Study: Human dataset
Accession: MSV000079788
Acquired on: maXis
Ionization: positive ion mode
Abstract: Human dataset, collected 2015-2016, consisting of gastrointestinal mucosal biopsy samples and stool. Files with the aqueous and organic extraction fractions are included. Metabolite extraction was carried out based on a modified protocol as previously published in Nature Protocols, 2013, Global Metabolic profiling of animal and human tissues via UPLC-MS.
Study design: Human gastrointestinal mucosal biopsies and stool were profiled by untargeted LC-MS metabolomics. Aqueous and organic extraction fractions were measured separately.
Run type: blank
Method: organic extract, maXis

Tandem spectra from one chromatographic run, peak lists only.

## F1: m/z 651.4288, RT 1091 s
   peak_mz  rel. int.
  133.0876          1
  134.0889          1
  151.1104          1
  163.1152          1
  171.1764          1
  175.0051          1
  179.1164          1
  185.1917          1
  271.0692          1
  277.9789          1
  304.1150          1
  327.9207          1
  360.8605          1
  398.3148          1
  414.0949          1
  422.9846          1
  485.1974          1
  553.1885          1
  586.2311          1
  638.8290          1
  642.8356          1
  651.4285        100

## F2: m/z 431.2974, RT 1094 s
   peak_mz  rel. int.
  118.9699          2
  128.0338          2
  143.9927          2
  144.0786          2
  165.0580          2
  166.0887          2
  173.1325          2
  177.1157          4
  178.0501          2
  180.9797          2
  218.9075          2
  249.0767          3
  250.0753          2
  273.2071          2
  287.1405          2
  310.1604          2
  316.7506          2
  371.2351          2
  383.2769          2
  427.2973          2
  429.2879          5
  431.2966        100

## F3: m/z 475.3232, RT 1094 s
   peak_mz  rel. int.
   99.0457          3
  144.0751          3
  149.1376          5
  160.9845          3
  221.1470          3
  231.9152          3
  232.0542          3
  246.0928          4
  289.1516          3
  309.7285          3
  315.7431          3
  319.8821          4
  322.0580          3
  333.1822          5
  338.9657          3
  419.2154          4
  472.3028          3
  473.2805          5
  473.2996          6
  473.3381          4
  473.3936          3
  475.3227        100

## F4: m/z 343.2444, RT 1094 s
   peak_mz  rel. int.
  131.9317          7
  156.0220         10
  160.9845          7
  172.8867          9
  183.1711          7
  213.0475          7
  213.8840          7
  217.0644         12
  226.9563          8
  234.7878          7
  234.8182          9
  234.9858         10
  235.8941         10
  240.2303         30
  242.1299          8
  251.0413          7
  259.8445          7
  260.8644         10
  261.0249          7
  265.1778          9
  301.7968          7
  343.2450        100

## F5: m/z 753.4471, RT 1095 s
   peak_mz  rel. int.
  120.0764          1
  133.0754          2
  164.9069          1
  177.0957          1
  185.1753          1
  210.1338          1
  221.1785          1
  336.1501          1
  370.1052          1
  466.3600          1
  481.3349          1
  537.3165          1
  575.6675          1
  583.2180          1
  596.9841          1
  735.0353          1
  749.4945          2
  750.4946          1
  751.3606          1
  751.4546          1
  751.9181          1
  753.4465        100

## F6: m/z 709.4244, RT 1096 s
   peak_mz  rel. int.
  145.0108          1
  177.1024          1
  178.0996          1
  261.0788          1
  283.8810          1
  311.1040          1
  393.0895          1
  434.6715          1
  462.3034          1
  486.2403          1
  498.1468          1
  501.0035          1
  510.2017          1
  549.3071          1
  580.9352          1
  697.5176          1
  704.0161          1
  704.5067          1
  706.5922          1
  707.3329          1
  707.3989          1
  709.4235        100

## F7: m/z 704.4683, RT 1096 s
   peak_mz  rel. int.
  117.0824         11
  133.0776         90
  134.0811         17
  135.0915         19
  141.1549         13
  161.1055         20
  175.0854         22
  177.0993        100
  178.1021         25
  185.1780         39
  221.1250         20
  229.2014         22
  230.2077         18
  265.1417         15
  273.2289         21
  309.1724         12
  397.2168         16
  687.4345         25
  688.4429         17
  701.3891         30
  702.4129         13
  704.4649         31

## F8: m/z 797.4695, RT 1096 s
   peak_mz  rel. int.
  117.0808          5
  229.1930          6
  241.1781          5
  257.9503          5
  270.9600          5
  294.1534          5
  309.9360          6
  372.1783          5
  385.9458          5
  421.8990          5
  448.0971          5
  470.2227          6
  496.0505          5
  559.0729          5
  591.3636          5
  645.1798          6
  665.3956         14
  692.8479          5
  714.8749          5
  795.3739          7
  795.4902          6
  797.4707        100

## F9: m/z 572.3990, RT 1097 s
   peak_mz  rel. int.
   97.0946          8
  117.0834         15
  131.0648         12
  133.0779        100
  134.0825         15
  141.1561         24
  177.1010         81
  178.0994          9
  185.1776         21
  186.1800          8
  221.1267         18
  229.2007         32
  273.2263         18
  299.1451          8
  309.1561          7
  371.1935          9
  415.2280         15
  514.7876          7
  555.3724         21
  556.3743          8
  569.3246         10
  572.3978         11

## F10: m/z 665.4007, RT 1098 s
   peak_mz  rel. int.
  127.9963          3
  137.0565          3
  139.1026          3
  217.1501          3
  306.8921          3
  329.1894          3
  368.8521          3
  415.9431          5
  475.9544          3
  491.2373          6
  492.2286          3
  513.2070          3
  535.2488          3
  539.9691          4
  550.7665          3
  557.9899          4
  621.9871         49
  622.9885          7
  623.1957          3
  661.9133          3
  663.3027          4
  665.4010        100

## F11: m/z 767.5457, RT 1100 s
   peak_mz  rel. int.
  133.0909          1
  134.1041          1
  156.1929          1
  170.1401          1
  175.1575          1
  178.1198          1
  221.1524          1
  306.2851          1
  369.1672          1
  418.9370          1
  451.7428          1
  502.8174          1
  555.9797          1
  564.1323          1
  573.3386          1
  583.9348          1
  601.3019          1
  708.9276          1
  709.4676          1
  742.1280          1
  765.4467          1
  767.5456        100

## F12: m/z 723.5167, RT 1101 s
   peak_mz  rel. int.
  133.0889          1
  255.9900          1
  287.2679          1
  425.2755          1
  557.2761          1
  561.4349          1
  719.8356          1
  721.4281          1
  721.5884          1
  723.5175        100

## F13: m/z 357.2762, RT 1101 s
   peak_mz  rel. int.
  107.9359          7
  131.9809          7
  138.0367          8
  140.0360          8
  142.9871          7
  147.0472          8
  152.0503          8
  158.9728         13
  160.9993         14
  208.8936          7
  215.0697          9
  219.9273          8
  241.2291          7
  249.1631          7
  251.0542         13
  256.0632          8
  269.1895          8
  293.1023          8
  295.0795          8
  337.8947          7
  341.3065          7
  357.2768        100

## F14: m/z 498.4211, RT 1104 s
   peak_mz  rel. int.
   77.9383         11
  102.0720         11
  113.0570         10
  133.0919        100
  134.0941         14
  154.8838          9
  155.1839         31
  177.1213         62
  178.1196         10
  191.1110         10
  199.2125         12
  221.1527         13
  232.0706         12
  243.2440         10
  265.1667         10
  283.1860         12
  287.2798         19
  291.9120         10
  327.2133         49
  481.3971         21
  495.3474         53
  496.3484         13

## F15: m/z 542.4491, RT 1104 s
   peak_mz  rel. int.
  113.1331         22
  133.0914        100
  134.0910         14
  147.1094         15
  155.1897         25
  167.1866         14
  175.1017         13
  177.1212         38
  199.2127         21
  221.1481         20
  240.2111         14
  243.2408         26
  265.1750         15
  274.1760         13
  283.1901         20
  302.9990         13
  327.2172         18
  371.2395         18
  486.3279         13
  525.4278         16
  539.3779         79
  540.3834         44

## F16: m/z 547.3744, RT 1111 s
   peak_mz  rel. int.
  125.0942          3
  136.0606          3
  149.1290          3
  169.0902          3
  177.0420          3
  185.9834          3
  266.9489          3
  331.1652          3
  343.2152          4
  351.1509          3
  379.1373          5
  381.0390          3
  381.1525         15
  387.7696          3
  442.9276          3
  490.2907          3
  493.9962          5
  496.6050          3
  527.4440          3
  544.3359          3
  545.3572         15
  547.3765        100

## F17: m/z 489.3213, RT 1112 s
   peak_mz  rel. int.
  112.0114         10
  139.1243         11
  157.9758          9
  160.9654         10
  184.9485         14
  186.8709          8
  200.8650          9
  221.9956         10
  241.0278          8
  281.9274          9
  300.7968         11
  321.1311        100
  321.2362          9
  323.1247         13
  337.1246         14
  367.0802         10
  385.2997          9
  402.1446          9
  435.9979          9
  444.2590          9
  478.7919          9
  487.3154         58

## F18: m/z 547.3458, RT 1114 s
   peak_mz  rel. int.
   91.0460          3
  117.9540          3
  149.1230          3
  161.9498          3
  171.0724          3
  193.0057          3
  254.1030          3
  275.1061          5
  301.7717          3
  305.1373          5
  311.0897          3
  321.2200          5
  343.3582          3
  365.1364          7
  381.1313          7
  382.1352          5
  389.2699          3
  428.0473          3
  545.1154          4
  545.2889          4
  545.3318         11
  547.3472        100

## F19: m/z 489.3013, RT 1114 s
   peak_mz  rel. int.
  115.9613          4
  118.0792          5
  149.1383          5
  167.0356          5
  183.0444          5
  187.0108          6
  226.0272          5
  230.0916          4
  259.3164          5
  282.9536          5
  293.0205          5
  321.1163         36
  322.1147          7
  328.1312          6
  337.1053          5
  365.1598          5
  369.3576          5
  486.3388          4
  486.3871          4
  487.2913         21
  487.3279         37
  489.3075        100

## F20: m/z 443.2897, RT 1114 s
   peak_mz  rel. int.
  133.0850          6
  134.1074          8
  135.0390          6
  146.9729          6
  155.0353          6
  156.9868          7
  159.0808          7
  161.1282          7
  171.0305          7
  180.9821          8
  185.1453          7
  199.0869          7
  206.9118          6
  228.1669          7
  237.0554          7
  239.9656          6
  277.1026         39
  278.0670          7
  335.1720          6
  370.1726          7
  403.2426          7
  443.2868        100

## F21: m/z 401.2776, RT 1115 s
   peak_mz  rel. int.
  115.9635          7
  117.9587         12
  119.9559          7
  120.9682          7
  131.9696          8
  133.0850          6
  185.0087          6
  188.0234          6
  233.0755         20
  234.0778          6
  247.9283         10
  249.0760          8
  283.3021          6
  296.2935          7
  311.2893         13
  311.3272          8
  338.9820          7
  353.9438          6
  357.1447          6
  395.9582          6
  399.2625         72
  401.2799        100

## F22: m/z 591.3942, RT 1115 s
   peak_mz  rel. int.
  132.1008          5
  135.0921          5
  148.1149          5
  151.9741          5
  177.1095          9
  217.1077          5
  221.1447          6
  222.1035          6
  241.0909          6
  292.2376          7
  327.6956          5
  341.1190          5
  353.2074          5
  378.8083          6
  398.9669          5
  425.1759         18
  425.2540          6
  469.9306          5
  470.0901          5
  589.3781          8
  589.4077          8
  591.3943        100

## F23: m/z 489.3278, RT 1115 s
   peak_mz  rel. int.
  107.0802          6
  128.9577          7
  149.1279          8
  168.9288          7
  173.0381          7
  176.8873          6
  178.0180          6
  187.8572          6
  198.8851          6
  203.0357          6
  219.0480          6
  240.8718          6
  255.2212          6
  268.9676          6
  301.1084          7
  321.1257         29
  322.2418          6
  345.1990          6
  359.1987          6
  487.2416         10
  487.3466         28
  489.3290        100

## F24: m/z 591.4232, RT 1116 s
   peak_mz  rel. int.
  119.9746          6
  135.1193          6
  173.9417          6
  203.1049          6
  230.1427         10
  248.0502          7
  262.0811          6
  299.1391          6
  309.2066          6
  314.2253          6
  349.1786          6
  409.2057          7
  425.1917         32
  426.2070          7
  460.3113          7
  494.1517          7
  536.4098          6
  536.9532          6
  589.3653          8
  589.4062          7
  589.4474         16
  591.4266        100

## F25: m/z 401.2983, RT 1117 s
   peak_mz  rel. int.
  109.1044          7
  116.9737         11
  117.9617         14
  119.9572          7
  127.9702          8
  133.9803          7
  139.0385          7
  147.9550          7
  148.1050          7
  188.0405          6
  200.0174          7
  230.0402          7
  233.0837         25
  269.9483          8
  274.9433         10
  281.2215          8
  296.3060          8
  377.0255          7
  395.9739         11
  399.2789         21
  399.3195         35
  401.2970        100

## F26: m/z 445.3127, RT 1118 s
   peak_mz  rel. int.
  157.0152          5
  183.0591          6
  184.0367          5
  193.0018          6
  203.1818          5
  234.0768          6
  277.0795          8
  277.1085         28
  293.1010         12
  301.1431          5
  325.8845          5
  334.1611          5
  363.7000          6
  378.1785          6
  383.8512          6
  384.6929          5
  385.1687          7
  401.2182          5
  420.0524          5
  443.2963         13
  443.3362         13
  445.3125        100

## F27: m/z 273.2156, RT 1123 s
   peak_mz  rel. int.
   93.0685         12
   97.0688         11
  111.0826         13
  117.0670         16
  119.0832          9
  121.1028         10
  127.0483          9
  133.0983         22
  135.0814         13
  145.0988         13
  149.1326          9
  163.1048         12
  167.9948         11
  175.1105         10
  178.9779         12
  188.1148         12
  197.1157         10
  203.1340         21
  214.0402         10
  215.1407         20
  219.1686         11
  273.2144        100

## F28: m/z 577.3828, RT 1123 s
   peak_mz  rel. int.
   93.0678          6
  101.0422          6
  131.0382          6
  138.0141          5
  141.0808          5
  142.0078          6
  149.0161          6
  158.9604          6
  218.0694          5
  245.9078          6
  274.8971          5
  301.1704          5
  314.9647          5
  322.7843          6
  365.2060          5
  425.1672         15
  448.1899          5
  520.4239          6
  574.3961          7
  575.3541          6
  575.4009          6
  577.3809        100

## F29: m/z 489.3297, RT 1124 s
   peak_mz  rel. int.
  142.0624          6
  163.1047          9
  184.9467          8
  211.1999          7
  257.0091          5
  261.1203          6
  288.8698          7
  300.2159          7
  319.2516          7
  320.1294          6
  321.1265         13
  327.2275          6
  328.1421          6
  337.1210          8
  373.0736         13
  375.1998          6
  384.6885          6
  476.0653          7
  487.3135         11
  487.3475         10
  487.4964          6
  489.3287        100

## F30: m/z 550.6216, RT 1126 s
   peak_mz  rel. int.
   94.0780          5
  101.0709          3
  199.0323          4
  277.2442          3
  298.3488          4
  299.3481          8
  313.1916          4
  315.9309          5
  323.2440          4
  331.1643          3
  340.1896          3
  352.9187          4
  369.7662          4
  380.1431          4
  381.1503         24
  402.9621          4
  419.2809          5
  473.3401          3
  547.3747         27
  548.3801         29
  548.6077          6
  550.6220        100

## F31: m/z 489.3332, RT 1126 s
   peak_mz  rel. int.
  120.0940          4
  121.1025          4
  130.0694          4
  133.0837          5
  140.0355          5
  154.0431          5
  176.0635          4
  185.0845          5
  209.1151          5
  257.0746          5
  273.1487          5
  280.1545          4
  281.9807          4
  321.1375         16
  321.2351          6
  328.2236          4
  337.1283          8
  430.2847          5
  486.3444          5
  487.1180          5
  487.3134          6
  489.3330        100

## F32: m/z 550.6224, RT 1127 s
   peak_mz  rel. int.
  109.1003          3
  149.1337          3
  177.1111          3
  198.0384          3
  215.0896          5
  226.2245          4
  230.1490          3
  237.0086          4
  245.9601          3
  272.0203          4
  274.1555          3
  298.3461          7
  299.3752          3
  319.1301          3
  380.1442          3
  381.1501         29
  382.1576          4
  494.0179          7
  547.3762         29
  547.4594          4
  548.3792         31
  550.6234        100

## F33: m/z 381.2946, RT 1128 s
   peak_mz  rel. int.
   89.0570         74
  112.9878         85
  122.9472         73
  129.0447         84
  145.1053         85
  170.1883         85
  171.0607         68
  187.0098         85
  193.0794         71
  196.1266         69
  214.2545         91
  274.2246         75
  285.2217         66
  315.1865         68
  317.1658         89
  321.1615         75
  340.2233         74
  342.1803         70
  343.2144         90
  379.2436        100
  379.2892         99
  381.2909         90

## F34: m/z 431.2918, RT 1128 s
   peak_mz  rel. int.
   98.9600          8
  131.9307          9
  137.1342          9
  148.1018         10
  149.0214          9
  149.1535         13
  170.0120          9
  178.9960          9
  248.0689          9
  249.0751         18
  265.0800          9
  266.0894         10
  268.7810          9
  277.1115          9
  284.2624         11
  363.1989          8
  376.3051          9
  413.3640          8
  428.3370         10
  429.2826         27
  429.3398         10
  431.2932        100

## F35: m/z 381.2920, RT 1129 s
   peak_mz  rel. int.
   50.0008         23
  101.0567         25
  114.0866         26
  121.1021         28
  129.0441         28
  129.1141         26
  143.1288         24
  149.1246         26
  161.0432         30
  199.0234         25
  211.2124         23
  213.1117         23
  214.2506        100
  242.3065         25
  251.2304         30
  261.1471         23
  283.2733         25
  299.1847         28
  310.9119         24
  338.1935         26
  364.3119         26
  374.2278         27

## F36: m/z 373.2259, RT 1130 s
   peak_mz  rel. int.
   52.9238          6
   95.0868          7
  101.0567          6
  119.0893          7
  123.1120          7
  147.0748          6
  161.9880          8
  165.1147          9
  204.0434          7
  214.0500          8
  251.0824          9
  259.0985          7
  259.8894          6
  268.2614          9
  305.9373          8
  308.1212          7
  317.1856          6
  329.2102          7
  337.1233          6
  341.3299          6
  371.2701        100
  371.3222         12

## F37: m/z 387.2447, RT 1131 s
   peak_mz  rel. int.
   97.0573         10
  109.0979         12
  112.1165         10
  121.1261         11
  128.9716         11
  141.1304          9
  143.9879         11
  149.1179         10
  167.0242          9
  181.0387         10
  205.0044         10
  210.1766          9
  215.1652         11
  228.1195         10
  267.1447         12
  271.2212         10
  321.2977         11
  324.2627          9
  339.3145         10
  385.2288         17
  385.2718         19
  387.2456        100

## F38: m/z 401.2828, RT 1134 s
   peak_mz  rel. int.
  107.0864          5
  115.9630          5
  117.9623          8
  124.0892          6
  128.9633          5
  154.9667          5
  164.0800          5
  188.9884          5
  205.0364          6
  216.1645          5
  231.0182          5
  231.2025          5
  233.0822         14
  249.0800          5
  251.9566          5
  259.1603          5
  278.7393          7
  311.2880          7
  319.8795          6
  378.2237          5
  396.9709          5
  401.2829        100

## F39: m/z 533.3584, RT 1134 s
   peak_mz  rel. int.
  107.0873          5
  121.0611          5
  121.0982          4
  133.0838          4
  170.0404          4
  193.0139          6
  207.0966          3
  215.1283          4
  256.9474          4
  270.9262          4
  275.9817          4
  310.9586          4
  311.2567          4
  313.1779          4
  337.1267          4
  365.1595          9
  467.3054          5
  481.9423          4
  516.3101          4
  520.8458          4
  530.4940          4
  533.3604        100

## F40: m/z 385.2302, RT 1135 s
   peak_mz  rel. int.
   95.0831         28
  121.0083         28
  135.0421         31
  155.1427         33
  163.1414         28
  166.9900         28
  187.1071         31
  205.0473         39
  214.2511         28
  222.0901         28
  242.2449         34
  245.1166         32
  261.2567         30
  272.1965         29
  287.1173         30
  327.2480         30
  339.3538         36
  382.4344         36
  383.1795         39
  383.2495         33
  383.4389         50
  385.2342        100

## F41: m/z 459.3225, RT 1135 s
   peak_mz  rel. int.
  102.9762          3
  109.0978          2
  131.0800          2
  132.9024          3
  147.1143          3
  162.9028          2
  165.1354          3
  201.9903          2
  230.1107          3
  231.0720          2
  231.1475          2
  277.1074          2
  285.1771          3
  293.0981         19
  294.8550          3
  295.7841          3
  309.0959          2
  351.1616          2
  368.9177          3
  402.0088          3
  419.2394          2
  459.3218        100

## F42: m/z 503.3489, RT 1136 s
   peak_mz  rel. int.
  107.0870          3
  139.0070          3
  172.0730          3
  177.0285          3
  185.8856          3
  207.1018          3
  226.1114          2
  233.0827          4
  260.1590          3
  262.7819          2
  285.2443          3
  321.1302          4
  327.1761          2
  337.1242         18
  338.1262          4
  350.7706          4
  400.2091          3
  411.2564          3
  469.2227          2
  501.3257          3
  501.3715          4
  503.3486        100

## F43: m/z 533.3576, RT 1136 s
   peak_mz  rel. int.
   71.9875          5
  107.0849          5
  117.0893          4
  125.0318          4
  148.0384          4
  166.9232          4
  168.0448          5
  189.1301          4
  193.0788          4
  205.1865          4
  256.1254          4
  310.9684          4
  314.8433          4
  365.1586          8
  371.1431          4
  377.1643          4
  381.1477          5
  383.2067          5
  517.2352          4
  531.3016          5
  531.3586          8
  533.3585        100

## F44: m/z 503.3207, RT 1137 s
   peak_mz  rel. int.
  123.0036          4
  132.0392          5
  133.0782          4
  138.9961          7
  149.1250          4
  184.8741          8
  190.9853          3
  201.0335          3
  224.8586          3
  227.0846          3
  258.8345          3
  333.7697          4
  335.0980          3
  336.0880          6
  337.1049         38
  338.1072          5
  347.2228          3
  358.8940          3
  387.2029          3
  477.3708          4
  501.2449          4
  503.3191        100

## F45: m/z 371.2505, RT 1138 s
   peak_mz  rel. int.
   92.0400          6
   93.0669          8
  115.9604          7
  124.0752         12
  129.0617          7
  168.9692          6
  175.1062          6
  188.9990          6
  192.0802          8
  205.0421          7
  207.1042          6
  217.1024          7
  268.2418         15
  269.2455          9
  285.9871          6
  324.2980          8
  333.2906          7
  355.3593          7
  368.3994          6
  369.2299          6
  369.2784          6
  371.2512        100

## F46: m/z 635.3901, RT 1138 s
   peak_mz  rel. int.
  113.0507          7
  133.0755          5
  144.0927          5
  151.1012          7
  199.0739          5
  232.9480          6
  241.1773          5
  284.2570          5
  297.2526          5
  311.2736         11
  315.1639          6
  323.2573          5
  339.1769          8
  347.1359          5
  366.2632          6
  468.1605         16
  469.1768         17
  471.1797          7
  518.9882          6
  519.3278          7
  633.3773         10
  635.3865        100

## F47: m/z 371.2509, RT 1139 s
   peak_mz  rel. int.
  128.1312          7
  129.0475         10
  129.1457         10
  135.1041          7
  145.1090          8
  151.1031         10
  171.0743          7
  175.1066          9
  203.0798         11
  250.7165          7
  255.0406          7
  268.2408          6
  304.1230          7
  311.1619          7
  315.1684          8
  325.2070          8
  325.3452          7
  327.2066         13
  329.2253         11
  341.2091          7
  347.4203          8
  371.2511        100

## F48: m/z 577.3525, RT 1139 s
   peak_mz  rel. int.
   50.0629          5
  169.0421          4
  178.1527          5
  239.0589          6
  249.0575          5
  255.2216          4
  271.0745          4
  273.0810          4
  288.1671          4
  323.6837          4
  363.1440          4
  402.1741          5
  409.1593          5
  425.1598          7
  471.2490          5
  499.6562          5
  506.2628          5
  526.4839          5
  543.4389          4
  556.9083          5
  575.3030          4
  577.3527        100

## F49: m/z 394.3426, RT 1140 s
   peak_mz  rel. int.
   91.9063          3
  134.0947         14
  135.1031          4
  148.1089          2
  150.0676          2
  151.0285          2
  158.9911          2
  165.1128          3
  167.0135          2
  183.0405          2
  184.9846          2
  189.0048          3
  199.1419          2
  252.2406          2
  283.0903          2
  296.1610          2
  307.2019          2
  322.2472          5
  323.2577          8
  354.3732          2
  392.3790          3
  394.3419        100

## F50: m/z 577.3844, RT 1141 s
   peak_mz  rel. int.
  113.1505          5
  126.0722          5
  185.1714          5
  209.8806          5
  222.8674          6
  246.0129          5
  263.0629          6
  288.9971          7
  293.6759          6
  319.2079          6
  324.3783          5
  395.2665          5
  409.1431          5
  409.1786          5
  495.2332          5
  552.7211          5
  574.4702          5
  574.8990          6
  575.3148          5
  575.3666          5
  575.8240          5
  577.3851        100

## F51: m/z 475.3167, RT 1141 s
   peak_mz  rel. int.
  115.1191          7
  149.1301          7
  150.1362          6
  158.9644          7
  168.9896          6
  169.8927          5
  183.0432          5
  184.0180          6
  184.8890         10
  199.0325          5
  260.1532          5
  291.2622          6
  299.1618          6
  304.9901          6
  335.3386          5
  342.2646          5
  373.2724          6
  420.3604          6
  453.7406          6
  457.3851          7
  473.3022         23
  475.3190        100

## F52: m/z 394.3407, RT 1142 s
   peak_mz  rel. int.
   74.9845          2
  125.0693          2
  133.9721          2
  134.0954         19
  151.0254          2
  159.0840          2
  174.9860          3
  175.0205          6
  182.9859          2
  186.9846          2
  187.0469          2
  194.9722          3
  232.8425          3
  243.1424          2
  269.1284          2
  281.1592          2
  295.2231          2
  322.2539          3
  323.2497          7
  324.2526          3
  353.1021          2
  394.3409        100

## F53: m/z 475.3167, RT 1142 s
   peak_mz  rel. int.
   54.8940          6
   91.0541          6
  140.0680          5
  141.0507          5
  151.0083          6
  158.9586          6
  166.0866          7
  171.0650          7
  181.0977          6
  182.1237          6
  230.1387          6
  240.9344          6
  270.9413          6
  275.1027          6
  286.9887          6
  292.2184          5
  293.0981         10
  430.9225          5
  448.4570          5
  473.2973         29
  473.4163          6
  475.3169        100

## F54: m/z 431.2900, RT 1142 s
   peak_mz  rel. int.
   90.9764          8
  138.9785          8
  170.0344          7
  171.1118          9
  177.1577          7
  188.0160          9
  191.1442          7
  203.0563          7
  209.0885          7
  231.0745          7
  244.1011          7
  249.0842          9
  277.1215         10
  295.9305          8
  312.2896          9
  328.2189          7
  328.9647          9
  365.2075          7
  429.2429          8
  429.2727         25
  429.3422          9
  431.2890        100

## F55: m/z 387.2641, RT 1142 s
   peak_mz  rel. int.
  123.1185         11
  171.1170         15
  179.1385         11
  184.8851         11
  187.0741         11
  189.0504         14
  195.8892         11
  196.1174         13
  217.0558         10
  220.9092         11
  221.0510         12
  226.8067         11
  245.1426         12
  246.1271         11
  252.8713         11
  320.8209         12
  339.2285         12
  342.2373         13
  342.9879         12
  357.7924         11
  385.2759         28
  387.2678        100

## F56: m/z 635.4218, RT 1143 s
   peak_mz  rel. int.
   95.0868          5
  112.0742          7
  133.0912          5
  155.0656          5
  158.9619          7
  158.9862          7
  169.9955          5
  186.0830          6
  230.7362          5
  233.1459          5
  245.8839          5
  281.8730          5
  283.2620          7
  300.0378          6
  311.2852          9
  383.2370          6
  392.9050          6
  464.2830          5
  469.2005         16
  471.2027          5
  620.2984          5
  635.4246        100

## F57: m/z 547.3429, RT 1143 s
   peak_mz  rel. int.
   98.0880          4
  142.0506          4
  144.9795          4
  149.1285          6
  158.9476          4
  162.8988          4
  168.1024          4
  187.0450          4
  251.1128          4
  305.0556          4
  306.8497          4
  329.3907          4
  331.1516          5
  381.1299         31
  382.1352          7
  383.1192          4
  485.6567          4
  516.3388          4
  544.6620          4
  545.3192          5
  545.4302          5
  547.3412        100

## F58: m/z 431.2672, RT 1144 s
   peak_mz  rel. int.
  158.9540         10
  175.0881          6
  178.9875          7
  180.8608          8
  184.8770          7
  194.9840         14
  235.8943          8
  249.0602          8
  257.1683          7
  260.8599          7
  277.0893         17
  293.0800          6
  296.2327          6
  311.2724          7
  347.1493          7
  355.1650         12
  390.7946          8
  415.2898          7
  429.2501         23
  429.3685          8
  429.4771          7
  431.2676        100

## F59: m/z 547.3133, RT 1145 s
   peak_mz  rel. int.
  158.9441          3
  162.0413          4
  191.9270          3
  193.1184          4
  243.0513          3
  249.8631          3
  258.8850          3
  298.3120          5
  300.9670          4
  343.1794          3
  381.1100         17
  382.1091          7
  439.8220          3
  471.1497          4
  518.9884          3
  544.2911          3
  544.3298          3
  544.4171          3
  545.1154          4
  545.3464          4
  545.7560          3
  547.3142        100

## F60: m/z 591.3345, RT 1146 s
   peak_mz  rel. int.
  133.0850          5
  147.1019          5
  149.1149          5
  155.0639          5
  163.8835          5
  184.8667          5
  205.1672          5
  223.0710          5
  255.0170          5
  282.0831          5
  310.2715          5
  372.7355          6
  393.0087          5
  425.1290         23
  426.1304          8
  525.9943          5
  527.7874          5
  531.3140          5
  535.6755          5
  588.3414          5
  589.3207         11
  591.3344        100
